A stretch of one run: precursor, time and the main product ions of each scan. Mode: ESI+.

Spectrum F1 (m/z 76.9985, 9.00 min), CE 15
	64.895/100

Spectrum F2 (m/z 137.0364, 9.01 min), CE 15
	51.082/7
	59.045/10
	60.927/14
	61.076/7
	68.982/6
	69.881/15
	78.869/21
	81.992/12
	84.880/6
	92.010/7
	92.052/10
	96.954/8
	96.976/9
	97.125/20
	98.955/10
	99.077/10
	100.123/10
	103.138/9
	105.957/12
	108.975/6
	110.904/27
	111.870/16
	113.065/9
	124.994/30
	127.096/6
	127.885/100
	131.065/9

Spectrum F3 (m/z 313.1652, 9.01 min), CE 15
	73.985/2
	86.096/2
	95.082/1
	112.962/3
	137.129/1
	147.014/2
	151.991/1
	155.135/2
	156.978/2
	158.088/2
	163.031/3
	165.021/2
	167.130/2
	168.135/1
	176.900/2
	188.028/3
	209.249/4
	211.060/2
	211.071/1
	212.198/11
	215.011/1
	215.109/3
	216.096/2
	217.802/2
	218.069/1
	227.128/2
	231.032/2
	248.232/2
	253.056/3
	253.141/4
	253.159/3
	255.153/4
	273.136/2
	306.717/5
	307.938/2
	313.166/100

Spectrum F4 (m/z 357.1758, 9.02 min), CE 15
	104.978/29
	121.011/23
	131.077/11
	134.967/15
	137.002/11
	143.983/18
	148.930/11
	155.026/15
	166.994/24
	168.885/19
	169.080/24
	179.030/12
	180.868/32
	181.029/15
	181.094/14
	186.056/16
	191.032/11
	197.005/11
	198.948/44
	199.945/12
	214.957/29
	229.860/14
	234.810/15
	237.077/36
	239.227/37
	242.034/15
	252.058/12
	255.065/18
	257.115/13
	258.827/11
	261.006/100
	275.010/11
	296.164/46
	304.181/39
	313.121/53
	335.395/27

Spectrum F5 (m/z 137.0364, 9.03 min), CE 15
	54.435/100
	106.002/70

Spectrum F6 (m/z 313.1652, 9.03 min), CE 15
	114.948/2
	116.101/2
	119.078/2
	128.889/3
	154.004/2
	155.059/2
	166.013/3
	168.882/2
	169.880/2
	170.105/2
	170.904/2
	180.866/2
	186.893/2
	188.854/2
	207.043/2
	212.194/4
	212.200/6
	213.105/3
	215.890/2
	217.028/3
	219.182/2
	223.082/2
	226.101/2
	237.164/2
	241.159/2
	245.840/4
	250.158/2
	253.144/6
	259.004/3
	264.905/2
	269.116/6
	271.772/2
	284.032/3
	286.057/2
	300.112/3
	313.165/100

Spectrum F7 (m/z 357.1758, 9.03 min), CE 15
	110.137/31
	119.081/65
	123.003/31
	128.963/48
	133.077/100
	134.989/45
	137.973/22
	142.971/27
	143.082/56
	159.033/70
	159.060/27
	159.975/39
	172.858/31
	179.026/48
	181.022/20
	181.127/21
	194.956/31
	196.033/38
	196.799/33
	198.939/31
	199.105/33
	205.031/38
	226.080/53
	242.861/41
	255.991/48
	264.122/24
	269.094/33
	270.131/22
	272.136/37
	278.187/24
	291.817/32
	297.238/23
	319.194/85
	339.232/33
	342.144/20
	350.137/33

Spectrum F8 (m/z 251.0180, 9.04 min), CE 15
	72.931/21
	98.946/27
	100.910/18
	112.929/23
	126.927/53
	128.057/43
	130.894/30
	133.008/21
	150.148/53
	154.073/42
	155.034/58
	166.937/26
	167.911/31
	173.088/56
	177.953/86
	179.032/25
	180.992/32
	192.973/19
	193.069/18
	209.159/32
	217.025/35
	224.142/100
	235.043/30

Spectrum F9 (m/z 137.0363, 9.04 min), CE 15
	50.965/13
	50.982/16
	52.035/34
	60.932/14
	64.021/100
	66.961/14
	67.905/36
	69.056/18
	77.921/40
	81.915/13
	82.016/21
	90.038/20
	91.007/35
	94.886/37
	94.941/13
	98.955/25
	100.061/24
	104.975/12
	109.948/64
	115.906/24
	116.858/28
	118.835/26
	123.080/20
	127.045/26
	127.056/13
	127.992/24
	137.037/18

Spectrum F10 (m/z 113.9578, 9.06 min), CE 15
	72.929/25
	101.366/24
	108.278/100

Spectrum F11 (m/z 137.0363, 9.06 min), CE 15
	81.063/32
	91.044/21
	98.956/20
	105.018/38
	106.000/100
	119.028/21
	137.036/31

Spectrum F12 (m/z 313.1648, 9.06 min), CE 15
	84.954/3
	108.077/5
	117.063/4
	121.095/7
	121.908/6
	131.966/2
	134.926/8
	173.062/8
	183.115/3
	192.087/3
	212.198/6
	225.124/5
	227.073/4
	234.175/4
	239.110/4
	239.856/3
	244.301/4
	251.233/3
	252.778/5
	253.142/7
	254.023/3
	258.216/7
	267.851/6
	269.161/3
	271.157/9
	271.264/7
	273.103/5
	313.165/100

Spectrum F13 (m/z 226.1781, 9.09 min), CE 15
	67.047/43
	84.940/57
	94.967/55
	96.080/43
	97.094/72
	98.952/28
	114.089/45
	120.961/65
	128.940/40
	131.082/55
	136.120/47
	138.977/53
	139.070/57
	142.005/27
	143.993/25
	147.074/25
	166.070/75
	167.068/33
	172.106/30
	174.134/97
	181.083/43
	195.026/33
	208.169/100
	210.985/78
	211.130/57
	226.176/25

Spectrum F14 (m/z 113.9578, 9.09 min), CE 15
	53.688/100
	75.377/73
	77.032/71
	101.939/83

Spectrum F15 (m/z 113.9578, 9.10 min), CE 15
	50.073/30
	52.077/38
	59.027/74
	67.884/34
	70.051/31
	74.972/26
	90.993/34
	92.054/23
	95.962/29
	97.976/78
	99.048/89
	110.108/40
	111.843/100

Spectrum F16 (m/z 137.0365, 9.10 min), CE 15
	89.033/100
	92.051/65
	94.037/53
	98.953/28
	98.957/56
	115.009/47
	115.049/25

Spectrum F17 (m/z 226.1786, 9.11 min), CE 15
	55.048/34
	97.094/20
	99.956/69
	101.943/24
	128.019/19
	131.081/100
	138.829/29
	139.040/31
	146.004/69
	152.058/18
	166.918/79
	181.057/25
	189.194/81
	195.030/18

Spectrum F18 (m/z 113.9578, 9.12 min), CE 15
	75.171/100

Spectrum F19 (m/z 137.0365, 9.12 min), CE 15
	98.956/100
	109.903/16

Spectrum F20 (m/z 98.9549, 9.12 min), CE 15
	51.719/100
	60.724/79

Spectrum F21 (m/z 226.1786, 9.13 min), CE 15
	65.033/23
	96.957/37
	105.065/20
	109.093/26
	126.121/20
	128.900/22
	139.976/33
	157.082/38
	161.118/41
	170.093/26
	170.858/22
	171.104/62
	180.166/38
	181.007/34
	181.068/51
	185.118/27
	187.143/100
	198.063/20
	210.993/22
	223.146/89

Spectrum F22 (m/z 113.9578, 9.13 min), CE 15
	51.011/85
	51.044/33
	52.892/18
	55.000/76
	55.074/23
	59.065/100
	59.918/32
	63.892/43
	64.899/19
	82.875/31
	83.885/25
	97.129/18
	105.884/24
	108.954/22
	111.015/95

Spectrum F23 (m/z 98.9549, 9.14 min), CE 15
	63.185/100

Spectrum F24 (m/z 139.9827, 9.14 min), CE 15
	94.107/100
	98.954/30
	127.047/7
	136.924/9

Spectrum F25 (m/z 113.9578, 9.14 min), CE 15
	91.715/100

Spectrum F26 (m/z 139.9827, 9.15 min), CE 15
	76.908/28
	98.955/63
	100.949/40
	100.952/14
	116.967/37
	128.055/54
	133.005/100

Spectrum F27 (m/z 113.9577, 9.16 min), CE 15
	51.952/33
	55.065/51
	60.062/23
	60.958/15
	60.981/36
	62.048/24
	62.083/27
	66.065/14
	67.976/100
	72.001/83
	72.070/30
	75.038/15
	76.925/33
	78.026/22
	80.943/33
	80.990/41
	86.881/17
	87.017/36
	92.099/31
	96.981/15
	103.054/82
	109.054/18
	111.996/19

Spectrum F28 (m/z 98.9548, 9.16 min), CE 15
	57.359/100
	78.827/100
	85.188/61

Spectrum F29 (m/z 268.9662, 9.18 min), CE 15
	69.933/4
	80.969/15
	81.943/4
	86.049/5
	90.988/12
	93.121/4
	94.130/4
	106.035/8
	108.998/38
	109.002/9
	111.146/4
	116.944/20
	120.145/7
	126.965/14
	128.963/10
	132.898/4
	135.978/6
	144.977/100
	146.973/21
	170.993/5
	198.067/8
	198.124/6
	200.989/7
	206.972/6
	210.973/4
	212.934/5
	229.109/7
	229.973/5
	230.160/6
	230.249/5
	232.216/11
	232.253/5
	239.043/7
	241.293/13
	253.121/6
	264.205/9

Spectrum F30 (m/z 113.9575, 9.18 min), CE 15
	79.409/100
	80.801/26
	111.396/19

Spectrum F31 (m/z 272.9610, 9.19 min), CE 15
	86.961/33
	91.048/24
	100.928/12
	108.995/8
	109.000/33
	116.043/16
	117.065/12
	128.961/79
	132.898/24
	137.000/15
	145.981/51
	146.974/100
	147.920/23
	149.920/17
	153.121/16
	165.992/41
	175.111/38
	177.087/26
	188.120/12
	191.033/26
	192.990/37
	203.036/16
	211.024/32
	213.067/31
	216.031/53
	217.933/20
	241.072/21
	265.160/24

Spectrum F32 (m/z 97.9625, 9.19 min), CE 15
	89.982/100

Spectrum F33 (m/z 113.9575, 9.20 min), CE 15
	68.973/100
	93.631/17
	98.933/18
	102.952/31

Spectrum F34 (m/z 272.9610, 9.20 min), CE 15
	90.964/5
	100.928/6
	105.062/10
	109.001/23
	112.890/5
	126.965/23
	127.968/8
	128.963/5
	137.067/9
	137.957/16
	138.004/9
	142.961/9
	144.974/18
	146.974/100
	147.119/11
	162.084/7
	168.075/7
	168.890/13
	179.077/9
	180.914/12
	181.049/6
	191.936/11
	192.918/10
	194.994/10
	195.875/23
	198.052/8
	198.105/8
	208.971/5
	216.122/5
	235.044/25
	244.091/8

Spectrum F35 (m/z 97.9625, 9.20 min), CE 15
	71.131/100

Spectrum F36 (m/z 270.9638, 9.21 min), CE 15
	52.062/7
	64.029/6
	80.966/11
	86.867/5
	90.987/10
	90.990/13
	91.084/5
	98.933/6
	106.114/7
	108.998/39
	109.002/12
	118.942/13
	126.965/19
	128.889/7
	128.964/21
	142.961/8
	143.081/5
	144.976/100
	146.973/98
	159.917/10
	167.127/6
	168.076/5
	170.994/6
	171.100/4
	172.994/4
	175.012/6
	175.205/7
	176.014/5
	180.917/6
	206.967/4
	206.976/4
	207.138/9
	208.968/6
	225.812/5
	237.071/5
	257.318/7

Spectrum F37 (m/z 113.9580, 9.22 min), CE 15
	55.075/45
	62.451/25
	64.496/43
	72.675/19
	76.454/30
	107.889/100
	111.017/32

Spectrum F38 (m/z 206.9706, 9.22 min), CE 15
	67.049/21
	69.063/33
	77.031/17
	81.063/25
	84.941/32
	84.954/33
	96.932/15
	97.023/25
	97.945/42
	98.956/100
	105.063/25
	107.007/19
	109.057/33
	121.078/29
	122.969/24
	125.979/23
	127.072/22
	130.108/39
	133.029/25
	144.974/40
	146.975/57
	149.054/55
	149.901/29
	151.111/51
	153.065/35
	153.085/52
	164.076/42
	165.985/28
	192.097/56
	197.071/17

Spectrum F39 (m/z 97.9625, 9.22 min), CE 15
	86.104/100

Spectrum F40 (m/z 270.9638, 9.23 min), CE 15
	64.989/6
	80.967/26
	90.987/46
	91.045/10
	98.976/10
	100.931/7
	106.059/8
	108.999/63
	113.889/6
	116.944/6
	118.940/11
	124.072/6
	126.967/6
	128.961/4
	128.969/6
	142.066/6
	144.976/100
	146.973/40
	148.107/4
	151.859/4
	168.098/12
	170.995/9
	171.997/6
	173.860/16
	174.099/13
	190.956/6
	192.970/14
	193.097/6
	206.966/5
	206.973/10
	208.966/27
	208.974/6
	210.968/10
	227.037/10
	228.081/7
	229.918/10

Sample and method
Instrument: Waters SYNAPT G2-S
